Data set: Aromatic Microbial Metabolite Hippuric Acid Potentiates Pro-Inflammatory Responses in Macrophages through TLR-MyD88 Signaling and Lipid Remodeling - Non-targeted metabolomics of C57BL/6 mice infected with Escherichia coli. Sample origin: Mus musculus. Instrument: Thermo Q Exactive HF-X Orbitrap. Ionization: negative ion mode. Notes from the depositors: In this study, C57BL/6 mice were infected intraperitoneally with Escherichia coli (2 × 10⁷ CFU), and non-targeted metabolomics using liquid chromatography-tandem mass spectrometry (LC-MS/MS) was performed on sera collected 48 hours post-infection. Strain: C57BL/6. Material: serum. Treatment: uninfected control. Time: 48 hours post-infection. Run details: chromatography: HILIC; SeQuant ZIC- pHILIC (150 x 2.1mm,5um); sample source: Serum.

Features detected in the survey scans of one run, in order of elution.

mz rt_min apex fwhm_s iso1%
203.0021 2.80 7.8e5 6 -
215.0926 2.80 7.4e5 4 -
113.0243 2.80 7.2e5 8 -
267.1604 2.80 6.9e5 7 -
143.0713 2.80 5.3e5 22 -
239.1653 2.80 5.3e5 4 -
550.3157 2.80 3.8e5 12 -
145.0847 2.80 3.6e5 15 -
349.2045 2.80 3.4e5 9 -
571.3454 2.80 3.2e5 15 -
457.3330 2.80 3.1e5 39 -
321.1383 2.80 3.0e5 8 -
208.0980 2.80 2.9e5 18 -
113.0607 2.80 2.7e5 24 -
267.1238 2.82 2.8e6 4 -
443.1561 2.82 2.5e6 3 -
241.0926 2.82 2.0e6 3 -
174.0560 2.82 1.9e6 4 -
142.0508 2.82 1.6e6 3 -
291.1246 2.82 1.3e6 4 39
126.0685 2.82 1.2e6 4 -
79.9572 2.82 9.1e5 7 -
229.1193 2.82 7.5e5 3 -
325.1843 2.82 6.7e5 76 -
80.9651 2.82 5.8e5 9 -
132.0453 2.82 4.8e5 4 -
353.0338 2.82 3.1e5 6 -
199.0977 2.82 2.7e5 19 -
583.2569 2.82 2.2e5 9 -
454.0930 2.84 1.7e6 3 -
199.9968 2.84 1.2e6 6 -
214.0846 2.84 1.1e6 4 -
213.0021 2.84 1.1e6 6 -
351.1580 2.84 9.0e5 6 -
172.1106 2.84 6.4e5 7 -
212.9994 2.84 6.3e5 6 -
285.0730 2.84 5.6e5 3 -
429.1767 2.84 5.1e5 3 -
138.0559 2.84 3.7e5 6 -
201.0769 2.84 3.1e5 11 -
113.0356 2.86 2.7e6 7 -
78.9590 2.86 1.6e6 25 -
175.0752 2.86 1.3e6 4 -
241.1811 2.86 1.2e6 8 -
237.1133 2.86 7.8e5 6 -
277.0598 2.86 6.7e5 4 -
110.9757 2.86 6.5e5 6 -
212.0104 2.86 5.8e5 3 -
304.0785 2.86 4.2e5 6 -
182.0831 2.86 4.1e5 4 -
167.0461 2.86 3.1e5 10 -
378.2736 2.86 1.9e5 10 -
528.2791 2.87 1.4e6 7 18
193.0505 2.87 3.6e5 6 -
319.1317 2.87 3.5e5 9 -
103.9989 2.87 2.8e5 40 -
508.2592 2.87 2.6e5 11 -
493.3138 2.87 2.4e5 6 -
564.3316 2.87 2.3e5 9 -
165.0193 2.89 2.5e5 41 -
133.0582 2.89 2.4e5 10 -
105.0556 2.91 2.3e5 4 -
86.0248 2.93 3.4e5 8 -
517.2937 2.93 2.9e5 11 -
263.0596 2.95 6.3e5 8 -
73.0295 2.97 3.2e6 8 -
460.2598 2.97 1.2e6 21 -
76.9700 2.97 8.0e5 47 -
231.0775 2.97 5.3e5 4 -
381.1782 2.97 4.3e5 11 -
124.0529 2.97 4.2e5 10 -
295.1300 2.97 3.6e5 9 -
229.1445 2.97 3.4e5 10 -
114.0685 2.97 3.3e5 6 -
139.0229 2.97 2.5e5 37 -
567.3293 2.97 2.0e5 8 -
379.2449 2.99 7.2e5 17 -
186.0560 2.99 5.4e5 9 -
125.0008 2.99 2.1e5 18 -
244.9082 3.00 2.3e5 43 -
76.0121 3.02 2.8e6 3 -
75.0140 3.02 5.2e5 9 -
82.9541 3.02 2.8e5 12 -
208.0559 3.02 2.7e5 12 -
180.0336 3.02 2.6e5 22 -
123.9019 3.02 2.3e5 20 -
238.1086 3.02 2.1e5 31 -
141.0112 3.02 2.0e5 34 -
378.2416 3.04 3.9e6 19 -
101.0243 3.04 1.3e6 12 -
215.1037 3.04 1.0e6 9 -
376.2259 3.04 4.4e5 15 -
158.0822 3.04 2.6e5 13 -
137.0226 3.04 1.9e5 36 -
455.2202 3.04 1.8e5 18 -
73.0295 3.06 3.3e6 10 3
138.0196 3.06 3.2e6 71 -
76.0120 3.06 3.0e6 4 -
417.1194 3.06 1.2e6 12 21
75.0099 3.06 1.0e6 19 -
381.2607 3.08 2.1e5 16 -
135.9450 3.08 1.9e5 37 -
190.0510 3.10 9.8e5 10 10
143.0713 3.10 2.9e5 22 -
246.9053 3.12 2.1e5 37 -
125.0355 3.15 2.1e6 24 -
111.0198 3.15 1.1e6 3 -
380.2573 3.15 7.7e5 37 -
218.1034 3.17 3.8e6 4 -
130.0508 3.17 2.1e6 13 5
84.0091 3.17 1.8e6 16 -
107.0502 3.17 1.1e6 15 7
129.0192 3.17 1.0e6 20 -
121.0294 3.19 2.9e6 47 -
168.9993 3.19 3.1e5 11 -
166.0179 3.21 2.4e6 3 -
76.9700 3.21 8.6e5 40 -
153.0193 3.21 3.1e5 13 -
106.0423 3.21 2.0e5 12 -
88.0404 3.23 3.6e5 20 -
147.0662 3.23 3.6e5 13 -
170.9968 3.25 5.1e5 27 -
103.0380 3.25 3.8e5 4 -
183.0678 3.25 3.1e5 16 -
191.0197 3.25 2.8e5 22 -
112.9855 3.27 3.1e6 46 -
222.0772 3.29 3.3e6 12 11
143.1076 3.29 3.2e6 44 -
116.9284 3.29 4.1e5 37 -
87.0452 3.30 2.3e6 52 -
227.0674 3.30 1.4e6 11 10
75.0100 3.30 7.6e5 18 -
146.0822 3.30 3.9e5 12 -
446.1784 3.30 3.2e5 10 -
263.0440 3.30 2.8e5 11 -
284.1630 3.30 2.2e5 19 -
215.0733 3.32 4.6e5 9 -
172.9578 3.32 2.3e5 10 -
145.0505 3.32 2.3e5 30 -
394.0925 3.34 3.9e5 9 -
322.0771 3.36 2.2e5 18 -
221.0303 3.38 2.2e5 13 -
200.0612 3.40 1.2e6 10 -
117.0192 3.40 3.1e5 18 -
137.9865 3.40 2.7e5 27 -
261.1496 3.40 1.9e5 18 -
319.0479 3.42 2.4e5 7 -
290.0631 3.43 8.6e5 13 -
240.1004 3.43 3.2e5 18 -
165.0556 3.45 7.6e5 13 -
281.0990 3.47 6.4e5 17 -
119.0501 3.47 5.2e5 13 -
316.1209 3.47 3.9e5 13 -
154.0370 3.47 3.4e5 19 -
79.9574 3.47 3.0e5 11 -
262.0473 3.47 2.7e5 10 -
100.9856 3.51 2.1e5 25 -
261.0438 3.55 2.0e6 15 -
133.0313 3.55 2.7e5 9 -
88.7803 3.57 1.4e6 7 -
89.2695 3.57 1.4e6 6 -
89.0397 3.57 1.3e6 7 -
88.9801 3.57 6.8e5 12 -
146.9659 3.57 5.6e5 10 -
89.0348 3.57 5.2e5 8 -
89.0690 3.57 4.3e5 12 -
126.9049 3.58 3.6e6 10 -
89.0311 3.58 3.5e6 4 -
89.0295 3.58 2.2e6 10 -
130.0182 3.58 4.5e5 4 -
123.9887 3.58 3.5e5 10 -
236.0048 3.58 3.2e5 13 -
89.0088 3.60 1.7e6 6 -
89.0112 3.60 1.0e6 11 -
273.0764 3.60 6.5e5 10 -
174.0559 3.62 8.2e5 7 -
96.9774 3.62 5.0e5 66 -
71.0138 3.64 1.2e6 20 -
115.0207 3.64 8.5e5 8 -
196.0285 3.66 4.0e5 18 -
142.0508 3.66 3.2e5 20 -
89.0368 3.68 1.4e6 12 -
89.0114 3.68 1.1e6 7 -
179.0561 3.68 1.0e6 11 -
88.5971 3.68 2.9e5 11 -
160.0615 3.72 8.5e5 16 -
122.0328 3.72 2.4e5 169 -
184.0711 3.73 1.2e6 19 -
213.0154 3.73 4.4e5 109 -
255.0887 3.73 4.2e5 10 -
89.0317 3.77 2.6e6 8 -
279.0681 3.79 9.4e5 9 -
278.0718 3.79 4.6e5 7 -
270.9756 3.79 3.8e5 17 -
243.1351 3.79 2.5e5 25 -
130.0508 3.81 1.2e6 15 -
163.0400 3.81 4.5e5 16 -
88.0122 3.81 3.9e5 27 -
297.1530 3.81 2.4e5 124 -
135.0451 3.83 5.7e5 13 -
200.0612 3.83 3.6e5 17 -
119.0502 3.83 2.2e5 4 -
171.0663 3.85 2.0e5 7 -
138.0195 3.86 3.2e6 35 -
167.0349 3.86 6.4e5 9 -
217.0525 3.86 4.2e5 19 -
107.0502 3.86 3.1e5 22 -
421.1970 3.88 7.5e5 19 -
119.0349 3.92 1.9e6 24 7
197.0315 3.92 8.0e5 8 -
91.0220 3.94 3.1e6 8 -
121.0294 3.94 2.9e6 10 -
144.1110 3.94 2.7e5 192 -
157.1233 3.96 2.9e6 11 -
138.0196 3.98 3.0e6 10 -
134.0471 4.00 1.2e6 17 -
199.0377 4.00 4.8e5 16 -
149.0454 4.00 4.2e5 12 -
89.0397 4.00 2.5e5 7 -
112.9856 4.03 3.1e6 7 -
101.0607 4.03 2.1e6 53 -
169.0176 4.03 2.4e5 10 -
169.0870 4.03 2.4e5 144 -
122.9757 4.03 2.2e5 53 -
73.0295 4.07 1.4e6 24 -
89.0310 4.07 6.6e5 8 -
221.0125 4.09 1.5e6 7 -
84.0091 4.09 1.4e6 8 -
235.0824 4.09 3.2e5 27 -
89.0399 4.09 2.4e5 11 -
301.0930 4.09 2.3e5 17 -
179.1078 4.09 2.0e5 11 -
89.0177 4.11 8.1e5 5 -
111.0451 4.11 4.3e5 15 -
112.0516 4.13 3.5e6 6 -
269.0668 4.13 6.7e5 17 21
89.0196 4.13 5.3e5 7 -
202.0721 4.13 3.2e5 17 -
89.0172 4.15 5.2e5 7 -
267.2331 4.15 2.1e5 11 -
89.0288 4.16 4.1e5 15 -
89.0312 4.18 7.0e5 4 -
327.2331 4.18 5.9e5 16 21
171.1027 4.18 3.4e5 176 -
246.9053 4.18 2.1e5 109 -
290.0631 4.18 2.0e5 22 -
84.0091 4.20 1.4e6 8 -
277.2174 4.20 4.2e5 15 18
258.9211 4.20 2.7e5 37 -
303.2331 4.20 2.2e5 20 -
138.0196 4.22 3.1e6 13 -
121.0294 4.22 2.5e6 11 -
87.0452 4.22 2.0e6 16 -
152.0022 4.22 8.9e5 17 -
76.9700 4.22 8.7e5 18 -
89.0181 4.22 6.1e5 4 -
154.0873 4.22 5.5e5 196 14
319.2279 4.22 2.5e5 17 -
91.0220 4.24 3.0e6 22 -
115.0764 4.24 2.3e6 19 -
116.0352 4.26 2.1e6 7 -
91.0286 4.28 1.6e6 7 -
269.2487 4.28 4.0e5 114 -
695.4292 4.28 2.3e5 17 48
112.9855 4.30 3.1e6 12 -
157.1233 4.30 3.0e6 13 -
143.1077 4.30 2.8e6 9 -
513.2726 4.30 3.7e5 21 -
249.0075 4.30 2.5e5 17 -
146.0458 4.30 2.0e5 21 -
188.0612 4.31 4.6e5 17 -
116.0352 4.33 2.7e6 17 6
89.0311 4.33 6.9e5 3 -
321.0439 4.33 3.1e5 17 30
205.1598 4.33 2.6e5 166 -
74.0247 4.33 1.9e5 18 -
157.1233 4.35 2.8e6 6 -
499.2934 4.35 3.7e5 17 -
113.0549 4.35 3.3e5 16 -
842.5573 4.35 2.7e5 19 50
189.0576 4.37 2.2e6 17 7
89.0316 4.37 5.1e5 10 -
819.5609 4.37 3.4e5 20 37
72.9931 4.37 3.4e5 13 -
129.0305 4.37 2.8e5 22 -
121.0294 4.39 2.4e6 8 -
244.9082 4.39 2.1e5 177 -
155.1077 4.39 1.9e5 46 -
71.0138 4.41 7.7e5 21 -
846.5887 4.41 3.0e5 15 59
177.0921 4.43 1.9e5 51 -
89.0310 4.45 5.7e5 5 -
135.0662 4.46 3.3e6 7 -
391.2857 4.46 2.5e5 20 36
89.0399 4.46 1.9e5 16 -
87.0452 4.48 2.0e6 14 -
121.0294 4.50 2.5e6 12 -
172.9913 4.50 1.0e6 14 -
89.0313 4.50 3.6e5 6 -
89.0324 4.50 2.8e5 6 -
405.2648 4.50 2.2e5 25 34
137.0226 4.50 2.0e5 135 -
524.2786 4.50 2.0e5 26 34
96.9774 4.54 5.3e5 81 -
89.0309 4.54 5.2e5 15 -
481.2363 4.54 2.3e5 17 -
76.9700 4.56 8.6e5 26 -
500.2786 4.56 2.0e5 17 -
135.0662 4.58 3.9e6 11 5
115.0763 4.58 2.5e6 14 -
155.0097 4.58 1.4e6 5 -
85.0295 4.58 8.7e5 88 -
141.0921 4.58 2.0e5 57 -
91.0220 4.60 3.1e6 21 -
186.0455 4.60 1.2e6 5 -
135.9709 4.60 5.2e5 122 -
172.9578 4.60 4.8e5 16 -
518.3257 4.60 3.7e5 21 27
188.0452 4.60 3.0e5 5 -
221.0124 4.60 2.9e5 7 -
457.2364 4.60 2.8e5 20 -
239.0400 4.60 2.8e5 19 -
165.0408 4.60 2.6e5 42 -
233.0839 4.60 2.5e5 14 -
605.3300 4.60 2.5e5 16 -
138.0196 4.61 3.2e6 21 -
143.1076 4.61 3.1e6 8 -
84.0091 4.61 1.4e6 9 -
164.0578 4.63 2.7e5 20 -
95.9801 4.67 7.7e5 80 -
151.0400 4.67 4.4e5 92 -
464.2784 4.67 2.7e5 17 -
157.1233 4.69 2.8e6 10 -
87.0088 4.69 1.6e6 18 -
237.0915 4.69 1.1e6 36 -
306.0580 4.69 5.8e5 20 15
436.2552 4.69 2.4e5 17 -
143.1077 4.71 3.3e6 12 -
121.0294 4.71 2.6e6 9 -
129.0193 4.71 1.1e6 81 -
89.0311 4.73 3.9e5 5 -
79.9573 4.73 2.0e5 6 -
155.0098 4.78 3.3e6 8 -
91.0221 4.78 3.0e6 6 -
89.0257 4.78 2.3e6 14 -
89.0264 4.78 1.1e6 8 -
110.0247 4.78 2.8e5 18 -
495.1182 4.78 2.8e5 17 26
399.0797 4.78 2.2e5 19 -
112.9856 4.80 3.4e6 12 -
115.0764 4.80 2.8e6 15 -
372.1050 4.80 1.2e6 20 18
79.9574 4.80 4.4e5 8 -
454.1506 4.80 2.9e5 15 -
157.1233 4.82 3.0e6 7 -
191.0198 4.82 1.2e6 62 -
341.0799 4.82 8.2e5 5 -
425.0137 4.82 3.0e5 20 -
369.0611 4.84 3.0e6 16 11
245.0780 4.86 9.7e5 20 12
94.0379 4.86 4.7e5 186 -
134.0491 4.86 4.0e5 39 -
143.1077 4.88 3.2e6 42 -
89.0178 4.88 4.5e5 12 -
89.0290 4.88 2.3e5 12 -
135.9450 4.88 2.0e5 110 -
112.9856 4.90 3.4e6 7 -
119.0349 4.90 9.1e5 10 -
156.0131 4.90 2.2e5 26 -
128.0325 4.90 1.9e5 19 -
115.0764 4.91 2.5e6 9 -
116.9285 4.91 8.5e5 32 -
294.9935 4.91 3.2e5 24 -
89.0182 4.91 3.0e5 8 -
185.1547 4.93 4.0e5 178 -
126.0196 4.93 3.3e5 39 -
106.9808 4.93 2.1e5 26 -
79.9574 4.95 4.2e5 17 -
336.0794 4.95 2.7e5 30 -
112.9856 4.97 3.4e6 3 -
101.0608 4.97 2.0e6 6 -
87.0088 4.97 1.2e6 6 -
144.0302 4.99 8.0e5 44 -
121.0255 4.99 2.6e5 17 -
90.0277 5.01 2.4e6 6 -
73.0295 5.01 1.2e6 6 -
95.9801 5.01 9.0e5 41 -
166.0511 5.01 2.3e5 14 -
125.9907 5.01 2.2e5 24 -
121.0295 5.03 2.6e6 9 -
101.0608 5.03 2.1e6 3 -
124.9936 5.03 3.4e5 9 -
124.9946 5.03 2.1e5 10 -
112.9856 5.05 3.5e6 10 -
193.0718 5.05 2.3e6 9 -
164.0717 5.05 1.8e6 6 -
184.0711 5.05 7.5e5 17 -
178.0510 5.05 2.2e5 15 -
68.9957 5.05 1.9e5 57 -
186.0455 5.05 1.9e5 6 -
